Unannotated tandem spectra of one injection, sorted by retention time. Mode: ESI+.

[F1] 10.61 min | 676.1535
vs (> 60 %) at m/z 117.0949	389.2548	409.2716	424.2736	447.2950	467.3132	482.3173	505.3402	563.3806	621.4212.

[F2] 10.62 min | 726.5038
vs (> 60 %) at m/z 117.0950	175.1358	424.2727	453.2958	677.4572	677.7955	722.9725	723.4855	724.9858.
s (25–60 %) at m/z 409.2643.

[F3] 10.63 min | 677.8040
vs (> 60 %) at m/z 117.0960	389.2526	409.2669	447.2934	453.2930	467.3065	482.3148	505.3357	511.3352	621.4160.

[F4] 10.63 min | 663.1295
vs (> 60 %) at m/z 117.0943	373.2398	389.2500	409.2717	431.2816	447.2934	505.3370	563.3815	621.4171.
s (25–60 %) at m/z 438.2876.

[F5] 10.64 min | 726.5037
vs (> 60 %) at m/z 117.0949	424.2717	468.3005	677.4580.
s (25–60 %) at m/z 395.2523	453.2979	482.3130	563.3776	651.4300	723.4838.

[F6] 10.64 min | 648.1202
vs (> 60 %) at m/z 108.0911	117.0949	389.2527	447.2945	505.3310	563.3775	621.4175	628.7606	629.0973	644.4398.

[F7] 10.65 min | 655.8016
vs (> 60 %) at m/z 652.9290	653.1824	653.4320.
s (25–60 %) at m/z 117.0956	409.2725	431.2816	438.2902	447.2953	467.3126	653.6811.

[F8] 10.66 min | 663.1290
vs (> 60 %) at m/z 663.1197.
w (≤ 5 %) at m/z 117.0957	389.2534	409.2702	447.2952	460.3050	505.3372	563.3772	607.4027	621.4177.

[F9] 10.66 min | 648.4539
vs (> 60 %) at m/z 648.4443.
w (≤ 5 %) at m/z 117.0956	175.1381	371.2449	380.2496	447.2930	496.3346	505.3370	563.3776	621.4190.

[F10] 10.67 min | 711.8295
vs (> 60 %) at m/z 117.0950	133.0905	175.1364	389.2558	405.2456	475.3108	663.1215	663.4512	679.4645	692.1368.

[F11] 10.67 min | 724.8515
vs (> 60 %) at m/z 721.1497	721.4829	721.8232.
s (25–60 %) at m/z 722.1537.
m (5–25 %) at m/z 117.0951	505.3409	621.4207	679.4588	721.7350	722.4931.

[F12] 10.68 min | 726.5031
vs (> 60 %) at m/z 726.4922.
w (≤ 5 %) at m/z 381.2394	389.2511	409.2729	439.2807	447.2923	468.3031	497.3186	505.3354	563.3798.

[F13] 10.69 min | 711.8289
vs (> 60 %) at m/z 117.0957	175.1356	389.2522	446.2890	447.2971	467.3110	475.3083	505.3336	679.4604.
s (25–60 %) at m/z 438.2887.

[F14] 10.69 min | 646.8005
vs (> 60 %) at m/z 389.2512	409.2675	438.2889	447.2950	505.3331	563.3749	621.4181	643.4370	643.7695	644.1062.

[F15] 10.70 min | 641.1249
vs (> 60 %) at m/z 380.2497	389.2526	409.2699	438.2885	447.2942	467.3085	496.3309	505.3340.
s (25–60 %) at m/z 117.0955	438.7925.

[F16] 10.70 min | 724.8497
vs (> 60 %) at m/z 721.1508	721.4855	721.8184.
s (25–60 %) at m/z 722.1503.
m (5–25 %) at m/z 409.2700	447.2942	468.3026	497.3207	679.4641	722.4857.

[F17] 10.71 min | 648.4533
vs (> 60 %) at m/z 389.2512	409.2681	438.2888	447.2939	467.3093	505.3335	563.3746	621.4193.
s (25–60 %) at m/z 117.0951	380.2480.

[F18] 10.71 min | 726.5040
vs (> 60 %) at m/z 117.0956	439.2809	447.2931	468.2955	497.3202	505.3347	526.3444	621.4142	679.4575	711.8253.

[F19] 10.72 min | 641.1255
vs (> 60 %) at m/z 380.2480	389.2520	409.2697	438.2902	447.2934	467.3095.
s (25–60 %) at m/z 351.2269	438.7907	496.3331	505.3356.

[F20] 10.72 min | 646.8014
vs (> 60 %) at m/z 447.2926	505.3359	563.3755	621.4178.
s (25–60 %) at m/z 117.0946	380.2471	389.2525	438.2883	467.3098	496.3310.

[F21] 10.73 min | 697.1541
vs (> 60 %) at m/z 117.0950	380.2420	438.2894	447.2903	453.2987	563.3733	648.4477	677.4576	677.7917	679.4570.

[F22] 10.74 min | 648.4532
vs (> 60 %) at m/z 648.4435.
w (≤ 5 %) at m/z 389.2522	409.2702	438.2910	447.2945	467.3105	505.3345	563.3768	621.4191	645.6786.

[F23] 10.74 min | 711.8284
vs (> 60 %) at m/z 117.0949	388.2426	389.2521	446.2844	447.2937	475.3094	504.3254	505.3333	563.3744	695.4549.

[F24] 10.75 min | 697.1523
vs (> 60 %) at m/z 697.1420.
w (≤ 5 %) at m/z 117.0958	175.1380	424.2729	447.2927	453.2963	467.3105	496.3328	505.3363	563.3697.

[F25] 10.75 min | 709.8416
vs (> 60 %) at m/z 706.4716	706.8073.
s (25–60 %) at m/z 505.3332	706.1401	707.1475	707.4791.
m (5–25 %) at m/z 388.2468	417.2664	446.2863	447.2939.

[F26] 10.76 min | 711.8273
vs (> 60 %) at m/z 711.8168.
w (≤ 5 %) at m/z 389.2523	409.2679	446.2874	447.2895	475.3102	504.3275	505.3361	679.4608	695.4518.

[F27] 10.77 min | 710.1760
vs (> 60 %) at m/z 706.8074.
s (25–60 %) at m/z 117.0952	446.2890	504.3302	505.3339	563.3766	621.4196	706.4722	707.1417	707.4757.

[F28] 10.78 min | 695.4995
vs (> 60 %) at m/z 117.0949	175.1367	447.2913	505.3335	692.1329	692.4673	692.8002.
s (25–60 %) at m/z 389.2560	621.4196	651.4260.

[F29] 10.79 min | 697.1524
vs (> 60 %) at m/z 697.1420.
w (≤ 5 %) at m/z 395.2517	409.2682	424.2746	438.2899	447.2934	467.3113	482.3156	563.3774	679.4584.

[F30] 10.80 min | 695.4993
vs (> 60 %) at m/z 389.2513	419.2663	424.2744	438.2921	447.2929	453.2964	482.3165	505.3352	621.4188	679.4545.

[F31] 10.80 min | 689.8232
vs (> 60 %) at m/z 395.2558	409.2681	419.2620	424.2726	438.2865	453.2946	482.3147	511.3334	540.3585.
s (25–60 %) at m/z 438.7904.

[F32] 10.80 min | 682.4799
vs (> 60 %) at m/z 678.9511	679.4532.
s (25–60 %) at m/z 117.0961	409.2696	447.2903	563.3837	663.1194	679.1946	680.4661	680.9676.

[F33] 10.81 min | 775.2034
vs (> 60 %) at m/z 117.0953	389.2528	409.2695	438.2861	447.2918	467.3082	496.3325	525.3539.
s (25–60 %) at m/z 554.3754	697.1503.

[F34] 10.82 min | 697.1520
vs (> 60 %) at m/z 697.1449.
w (≤ 5 %) at m/z 389.2519	409.2703	424.2757	447.2968	467.3141	482.3175	505.3387	511.3413	621.4219.

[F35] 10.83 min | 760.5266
vs (> 60 %) at m/z 760.5190.
w (≤ 5 %) at m/z 117.0955	157.1270	621.4174	696.8134	697.1439	711.4834	711.8224	737.5060	759.0088.

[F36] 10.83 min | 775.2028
vs (> 60 %) at m/z 775.1953.
w (≤ 5 %) at m/z 409.2747	438.2952	467.3098	496.3303	554.3707	679.4633	697.1447	760.1946	760.5198.

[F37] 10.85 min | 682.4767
vs (> 60 %) at m/z 682.4702.
w (≤ 5 %) at m/z 117.0954	409.2735	431.2827	447.2954	460.3069	678.9531	679.4597	680.4680	680.7155.

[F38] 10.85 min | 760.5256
vs (> 60 %) at m/z 760.5198.
w (≤ 5 %) at m/z 99.0863	175.1365	403.2555	447.2994	577.3775	682.4711	696.8152	697.1387	758.2657.

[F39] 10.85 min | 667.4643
vs (> 60 %) at m/z 667.4587.
m (5–25 %) at m/z 648.1093	648.4456	648.7806.
w (≤ 5 %) at m/z 117.0960	438.2892	447.2965	505.3376	663.7921	664.1271.

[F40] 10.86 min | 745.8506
vs (> 60 %) at m/z 745.8444.
w (≤ 5 %) at m/z 117.0963	175.1379	446.2859	467.3160	482.3191	696.8068	697.4803	726.1662	737.5107.

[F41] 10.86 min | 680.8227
vs (> 60 %) at m/z 677.4611	677.7130	677.9636.
s (25–60 %) at m/z 678.2153	678.4581	678.7051.
m (5–25 %) at m/z 433.2809	447.2979	677.7988	678.9562.

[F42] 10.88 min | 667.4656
vs (> 60 %) at m/z 667.4569.
w (≤ 5 %) at m/z 389.2530	409.2693	438.2948	447.2947	467.3126	621.4191	648.1108	648.4423	648.7798.

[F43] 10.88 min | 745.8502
vs (> 60 %) at m/z 745.8421.
w (≤ 5 %) at m/z 117.0974	175.1364	438.2877	439.2823	447.2961	468.3005	621.4227	679.4525	696.8079.

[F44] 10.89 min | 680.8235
vs (> 60 %) at m/z 677.7094	677.9611.
s (25–60 %) at m/z 677.4579	678.2086	678.4568	678.7040.
m (5–25 %) at m/z 409.2679	447.2972	489.3240	665.4431.

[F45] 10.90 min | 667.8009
vs (> 60 %) at m/z 389.2555	409.2682	438.2900	447.2930	467.3104	505.3376	563.3730	621.4168.
s (25–60 %) at m/z 117.0951	648.4455.

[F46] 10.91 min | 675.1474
vs (> 60 %) at m/z 117.0946	373.2402	389.2522	402.2607	409.2666	431.2814	433.2800	438.2890	460.3029	489.3222.

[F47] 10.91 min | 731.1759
vs (> 60 %) at m/z 533.3423	682.4657	682.8074	711.4854.
s (25–60 %) at m/z 117.0951	446.2830	447.2943	475.3068	505.3350	728.4933.

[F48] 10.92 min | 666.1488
vs (> 60 %) at m/z 389.2529	438.2889	447.2933	467.3108	496.3296	505.3371	563.3749	621.4182	662.7827	663.1181.

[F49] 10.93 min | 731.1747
vs (> 60 %) at m/z 99.0846	117.0949	388.2430	409.2679	417.2651	447.2912	504.3256	505.3380	621.4156	682.4644.

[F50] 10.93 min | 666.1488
vs (> 60 %) at m/z 389.2491	409.2682	438.2874	447.2933	467.3087	505.3334	563.3759	621.4161	663.1208	663.4521.

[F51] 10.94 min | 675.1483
vs (> 60 %) at m/z 402.2588	409.2679	431.2822	433.2766	438.2886	447.2914	460.3003	467.3105	489.3239	671.6932.

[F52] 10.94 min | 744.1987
vs (> 60 %) at m/z 740.4944	740.8287	741.1622.
s (25–60 %) at m/z 409.2729	410.2622	447.2919	468.2988	621.4155	667.7856	741.4937.

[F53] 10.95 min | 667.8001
vs (> 60 %) at m/z 380.2464	389.2504	409.2669	438.2897	447.2930	467.3090	496.3290	505.3330	563.3734	621.4177.

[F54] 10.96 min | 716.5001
vs (> 60 %) at m/z 713.9776	714.2291	714.4824	714.7346.
s (25–60 %) at m/z 447.2950	667.4534	667.7911	668.1239	697.1376	714.9711.

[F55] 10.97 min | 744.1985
vs (> 60 %) at m/z 740.4890	740.8275.
s (25–60 %) at m/z 439.2727	468.2982	497.3192	667.4601	667.7920	668.1313	740.9822	741.1642.

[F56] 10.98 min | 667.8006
vs (> 60 %) at m/z 389.2514	409.2684	438.2894	447.2931	467.3078	496.3280	505.3355	563.3731	621.4162.
s (25–60 %) at m/z 525.3499.

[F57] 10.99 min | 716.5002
vs (> 60 %) at m/z 667.7925	713.9802	714.2307	714.4790	714.7302.
s (25–60 %) at m/z 395.2542	453.2885	621.4149	668.1213	714.9770.

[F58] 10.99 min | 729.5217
vs (> 60 %) at m/z 726.1536	726.4866.
s (25–60 %) at m/z 438.2863	446.2858	447.2928	475.3052	504.3312	505.3302	563.3727	725.8202.

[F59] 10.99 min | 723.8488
vs (> 60 %) at m/z 667.4564	667.7892.
s (25–60 %) at m/z 446.2869	668.1235	668.4594.
m (5–25 %) at m/z 409.2663	438.2885	467.3070	475.3095	721.4723.

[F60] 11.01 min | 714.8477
vs (> 60 %) at m/z 667.4536	667.7923	668.1249	711.4774	711.8105.
s (25–60 %) at m/z 395.2515	424.2747	447.2901	621.4214	712.1450.

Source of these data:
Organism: Mus musculus
Instrument: impact
Infection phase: post
Extract: 50% methanol
Latitude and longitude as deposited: 32.84 N, 117.26 W
Time: day 64 post-infection
Material: feces
Method: LC-MS C18 positive ESI, maXis Impact
Health: healthy
Treatment: uninfected control
Repository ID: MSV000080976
